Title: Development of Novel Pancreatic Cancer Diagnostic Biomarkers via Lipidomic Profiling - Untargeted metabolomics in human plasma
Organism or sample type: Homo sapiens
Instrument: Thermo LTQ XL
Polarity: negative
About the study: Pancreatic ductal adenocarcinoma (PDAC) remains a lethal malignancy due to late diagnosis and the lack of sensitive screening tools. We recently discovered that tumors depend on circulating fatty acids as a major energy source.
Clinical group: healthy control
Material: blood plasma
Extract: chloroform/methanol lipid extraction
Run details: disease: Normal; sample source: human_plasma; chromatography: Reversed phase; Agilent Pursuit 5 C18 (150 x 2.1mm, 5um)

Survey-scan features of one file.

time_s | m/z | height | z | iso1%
144 | 166.9 | 4.9e4 | - | -
149 | 155.0 | 6.6e4 | - | -
151 | 175.0 | 3.3e5 | - | -
151 | 105.0 | 2.3e5 | - | -
151 | 242.9 | 1.4e5 | - | -
151 | 141.0 | 1.2e5 | - | -
151 | 97.0 | 7.7e4 | - | -
151 | 306.9 | 7.3e4 | - | -
151 | 169.0 | 6.4e4 | - | -
151 | 119.9 | 6.4e4 | - | -
155 | 316.9 | 4.3e4 | - | -
156 | 213.1 | 5.0e4 | - | -
158 | 267.1 | 8.2e4 | - | -
161 | 91.0 | 2.2e5 | - | -
161 | 159.0 | 8.1e4 | - | -
161 | 119.9 | 4.7e4 | - | -
164 | 91.0 | 3.2e5 | - | -
168 | 265.1 | 2.2e5 | - | -
174 | 233.2 | 1.8e5 | - | -
178 | 277.1 | 5.5e4 | - | -
179 | 215.2 | 6.9e4 | - | -
183 | 311.1 | 5.9e4 | - | -
186 | 130.0 | 6.1e4 | - | -
186 | 239.1 | 1.6e5 | - | -
188 | 113.0 | 1.8e6 | - | -
188 | 91.0 | 4.6e5 | - | -
188 | 311.2 | 1.3e5 | - | -
188 | 316.9 | 1.0e5 | - | -
188 | 173.1 | 8.3e4 | - | -
188 | 89.0 | 6.8e4 | - | -
192 | 315.3 | 8.5e4 | - | -
198 | 391.3 | 7.1e6 | 1 | 25
198 | 427.3 | 9.4e5 | 1 | 24
198 | 459.3 | 5.4e5 | 1 | 20
198 | 429.3 | 3.0e5 | - | -
198 | 449.3 | 2.4e5 | - | -
199 | 271.2 | 6.9e4 | - | -
201 | 325.2 | 1.2e5 | - | -
203 | 241.2 | 1.4e5 | - | -
204 | 293.2 | 1.9e5 | - | -
204 | 250.1 | 1.1e6 | 1 | 16
204 | 155.0 | 4.4e4 | - | -
207 | 105.0 | 9.6e4 | - | -
207 | 159.0 | 6.2e4 | - | -
209 | 323.2 | 6.8e5 | - | -
209 | 181.0 | 3.7e5 | - | -
209 | 249.0 | 3.0e5 | - | -
209 | 313.1 | 2.0e5 | - | -
209 | 238.9 | 1.5e5 | - | -
209 | 316.9 | 1.2e5 | - | -
209 | 170.9 | 1.0e5 | - | -
209 | 315.1 | 7.4e4 | - | -
209 | 306.9 | 7.1e4 | - | -
211 | 277.2 | 1.5e5 | - | -
212 | 267.2 | 4.8e4 | - | -
214 | 297.2 | 1.4e5 | - | -
214 | 339.2 | 1.3e5 | - | -
214 | 130.0 | 5.1e4 | - | -
220 | 243.2 | 1.2e5 | - | -
220 | 257.2 | 8.2e4 | - | -
220 | 169.0 | 4.6e4 | - | -
222 | 512.3 | 1.3e5 | - | -
222 | 586.3 | 1.3e5 | - | -
230 | 473.3 | 2.4e5 | 1 | 30
230 | 378.2 | 1.2e5 | - | -
230 | 538.3 | 3.0e5 | 1 | 25
231 | 269.2 | 6.9e4 | - | -
235 | 249.1 | 1.4e5 | - | -
237 | 612.3 | 2.7e5 | 1 | 30
237 | 588.3 | 3.5e5 | 1 | 30
237 | 524.3 | 2.7e5 | 1 | 26
237 | 285.2 | 8.2e4 | - | -
237 | 159.1 | 4.0e4 | - | -
239 | 500.3 | 1.4e5 | - | -
240 | 295.2 | 8.3e4 | - | -
241 | 564.3 | 1.3e6 | 1 | 29
241 | 632.3 | 7.1e4 | - | -
241 | 554.3 | 7.1e4 | - | -
241 | 476.3 | 2.3e5 | 1 | 23
243 | 346.2 | 6.3e4 | - | -
245 | 379.2 | 2.9e5 | - | -
245 | 608.3 | 8.8e4 | - | -
246 | 333.2 | 7.6e4 | - | -
247 | 145.1 | 4.4e4 | - | -
247 | 257.2 | 4.3e4 | - | -
248 | 249.0 | 1.1e5 | - | -
248 | 103.0 | 6.4e4 | - | -
248 | 175.0 | 4.7e4 | - | -
248 | 159.1 | 3.7e4 | - | -
248 | 187.1 | 4.5e4 | - | -
250 | 566.3 | 1.1e5 | - | -
250 | 590.3 | 7.0e4 | - | -
250 | 271.2 | 7.9e4 | - | -
253 | 530.3 | 9.3e4 | - | -
253 | 480.3 | 4.2e4 | - | -
253 | 540.3 | 3.5e6 | 1 | 28
254 | 452.3 | 1.7e5 | 1 | 20
254 | 155.0 | 3.5e4 | - | -
256 | 339.2 | 1.1e6 | 1 | 26
257 | 373.2 | 6.4e4 | - | -
